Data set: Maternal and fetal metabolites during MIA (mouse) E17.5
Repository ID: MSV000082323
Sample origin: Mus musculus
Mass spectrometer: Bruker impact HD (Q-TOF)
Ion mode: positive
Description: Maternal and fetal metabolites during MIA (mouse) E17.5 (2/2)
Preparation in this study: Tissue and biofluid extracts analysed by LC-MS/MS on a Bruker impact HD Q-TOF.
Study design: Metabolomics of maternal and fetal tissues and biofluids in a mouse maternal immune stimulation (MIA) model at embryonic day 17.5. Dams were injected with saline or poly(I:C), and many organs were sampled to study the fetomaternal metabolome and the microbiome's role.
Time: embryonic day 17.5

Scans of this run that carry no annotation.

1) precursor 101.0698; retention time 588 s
88.001,8
88.993,7
97.024,7
98.006,23
101.071,100

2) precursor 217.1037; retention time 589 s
80.952,10
90.976,11
107.947,5
135.065,7
146.094,3
151.940,5
153.937,14
169.946,7
173.094,5
174.959,7
175.111,4
175.956,4
194.960,3
210.918,4
217.104,100

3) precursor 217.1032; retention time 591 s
78.932,7
80.947,13
133.930,4
159.066,6
177.095,4
179.786,6
194.981,3
215.256,4
217.103,100

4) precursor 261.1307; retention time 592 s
80.949,12
86.095,9
90.966,8
107.061,7
123.111,10
129.050,6
207.121,7
222.078,10
222.107,9
222.873,10
227.066,8
258.774,5
261.128,100

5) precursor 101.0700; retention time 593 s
88.025,6
98.010,8
101.071,100

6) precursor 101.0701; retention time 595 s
78.929,4
98.006,6
99.005,7
101.070,100

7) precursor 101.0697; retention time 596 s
80.047,5
88.996,5
97.010,4
98.004,15
101.070,100

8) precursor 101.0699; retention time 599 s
88.023,7
88.999,10
98.008,6
101.070,100

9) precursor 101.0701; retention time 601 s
98.009,18
101.070,100

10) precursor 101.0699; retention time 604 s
89.002,10
98.009,5
101.070,100

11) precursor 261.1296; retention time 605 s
80.947,11
105.042,7
158.962,7
162.904,6
175.023,4
177.108,6
198.959,5
199.060,7
214.880,8
230.893,5
235.897,5
243.880,6
251.912,10
255.932,9
256.007,4
256.894,6
261.131,100

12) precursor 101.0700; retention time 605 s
86.940,6
98.007,8
101.071,100

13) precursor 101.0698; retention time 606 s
97.007,7
98.006,16
101.070,100

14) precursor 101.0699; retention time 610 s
76.932,5
97.981,8
98.006,13
101.070,100

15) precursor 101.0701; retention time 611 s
89.000,7
99.531,7
101.069,100

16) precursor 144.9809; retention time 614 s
104.049,11
117.960,7
121.965,84
124.004,5
133.954,7
135.965,11
144.979,100

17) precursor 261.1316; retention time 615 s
80.950,16
117.961,11
149.983,5
203.133,13
211.883,10
215.887,12
220.097,12
233.894,13
235.910,13
252.921,7
255.901,10
261.130,100

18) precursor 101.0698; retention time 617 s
89.002,5
98.006,13
101.070,100

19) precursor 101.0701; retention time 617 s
98.008,4
101.070,100

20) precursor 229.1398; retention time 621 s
82.025,2
90.977,2
97.054,1
118.968,1
119.973,2
136.043,2
142.954,1
145.953,2
151.133,2
156.982,1
161.009,2
163.942,1
163.965,2
165.961,1
167.962,1
169.079,2
173.848,1
181.970,2
184.889,5
186.980,6
187.989,1
188.948,1
189.076,1
189.099,1
204.971,1
204.994,4
207.966,1
229.140,100

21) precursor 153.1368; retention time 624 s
88.002,11
113.071,13
115.961,10
119.855,7
137.094,8
141.962,9
153.139,100

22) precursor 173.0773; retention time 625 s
87.091,6
114.091,6
128.982,12
130.062,29
133.076,12
154.958,12
173.078,100

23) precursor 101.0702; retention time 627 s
79.519,7
88.503,4
98.011,7
101.070,100

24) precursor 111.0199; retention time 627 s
88.002,50
96.008,14
97.010,100
97.981,8
98.013,20
100.011,9
103.947,12
104.951,7
106.016,52
109.016,27
111.021,12

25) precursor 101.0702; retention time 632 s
98.007,5
99.004,5
101.070,100

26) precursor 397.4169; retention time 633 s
107.967,3
115.962,3
135.008,6
169.051,5
172.005,5
184.886,3
186.219,19
199.019,3
258.099,3
262.924,3
270.954,2
294.969,4
300.810,4
326.921,6
332.032,3
342.776,3
343.041,4
359.785,3
371.976,7
397.415,100

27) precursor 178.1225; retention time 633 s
119.043,6
135.901,6
135.926,5
137.925,4
153.947,8
155.950,9
173.931,6
178.121,100

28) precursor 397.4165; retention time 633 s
90.977,6
107.965,6
117.958,5
158.067,4
158.194,7
186.223,13
190.906,3
195.115,4
205.033,7
214.764,4
220.049,5
228.049,5
242.019,5
244.837,6
323.170,4
333.829,5
349.869,8
357.789,4
373.201,5
376.195,7
379.311,6
397.415,100

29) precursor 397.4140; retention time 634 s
123.045,4
156.883,6
158.185,7
182.892,6
184.070,5
184.885,9
186.220,18
190.062,6
214.252,6
242.113,6
244.842,4
245.998,5
257.095,3
258.875,4
261.070,4
267.053,7
270.961,5
278.108,8
282.794,5
304.814,9
329.808,4
331.181,3
337.104,5
351.761,13
362.757,4
379.313,5
380.328,6
397.417,100

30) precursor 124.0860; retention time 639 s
84.055,2
124.086,100

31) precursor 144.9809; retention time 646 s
85.039,14
117.979,9
121.964,100
131.962,20
132.964,6
135.981,8
144.981,72

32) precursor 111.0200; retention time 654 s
74.938,16
97.007,89
98.012,16
100.014,11
106.016,100
108.862,8

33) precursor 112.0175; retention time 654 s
88.003,21
97.010,100
98.008,13
100.014,23
106.013,55
107.011,9
109.019,61
110.014,10

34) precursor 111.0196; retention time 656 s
78.997,18
87.005,36
88.004,39
96.990,18
97.011,100
99.918,11
100.014,32
106.014,36
109.017,77
111.017,12

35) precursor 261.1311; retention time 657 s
116.968,8
137.084,9
202.903,9
208.888,8
215.910,7
215.998,8
220.868,7
261.129,100

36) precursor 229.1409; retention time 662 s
90.976,4
142.061,6
145.958,4
162.999,4
163.964,8
170.075,4
184.887,5
186.981,5
189.113,11
229.142,100

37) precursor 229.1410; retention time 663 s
82.947,10
90.976,23
114.967,11
130.083,15
143.957,11
145.955,6
147.036,11
147.955,16
163.942,15
167.056,5
169.087,14
186.980,20
188.981,9
193.156,8
213.113,15
229.143,100

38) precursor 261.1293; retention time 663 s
80.949,14
184.883,9
194.014,8
261.129,100

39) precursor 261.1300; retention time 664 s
178.159,6
199.040,4
202.148,5
205.056,5
261.127,100

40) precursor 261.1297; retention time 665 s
80.949,8
148.112,11
177.088,9
202.148,11
205.190,5
212.883,5
217.864,5
261.130,100

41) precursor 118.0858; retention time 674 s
116.972,14
117.957,17
117.977,16
118.085,100

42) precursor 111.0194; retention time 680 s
74.949,6
88.003,100
89.003,13
96.005,14
97.009,73
100.010,12
106.015,48
109.018,15
111.023,15

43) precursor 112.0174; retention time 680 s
79.999,14
88.004,62
97.009,100
98.008,53
98.068,7
100.011,47
101.012,12
102.960,11
106.015,23
107.012,30
109.020,20

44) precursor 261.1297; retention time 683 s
177.093,7
181.994,9
183.031,9
200.853,6
220.871,6
227.056,7
231.904,6
238.008,6
241.247,7
261.130,100

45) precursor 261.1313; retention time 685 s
80.945,4
82.943,4
184.880,3
213.972,6
220.869,8
227.098,3
228.029,3
233.894,4
235.896,3
245.136,2
247.133,3
261.129,100

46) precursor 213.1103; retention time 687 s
83.059,9
130.087,8
171.080,8
198.115,6
213.112,100

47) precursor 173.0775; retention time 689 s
130.058,23
161.035,10
173.078,100

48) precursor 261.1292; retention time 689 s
80.941,6
133.076,6
158.968,7
184.888,9
192.878,7
207.985,5
215.087,6
215.937,7
219.117,10
234.157,8
239.146,8
245.078,7
259.117,9
259.284,5
261.130,100

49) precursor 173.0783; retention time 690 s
133.929,8
173.077,100

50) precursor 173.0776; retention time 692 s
107.030,7
114.092,7
115.096,13
128.039,7
130.059,37
130.108,7
148.943,5
155.109,10
173.077,100

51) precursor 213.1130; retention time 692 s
130.083,11
150.966,22
194.932,5
213.112,100
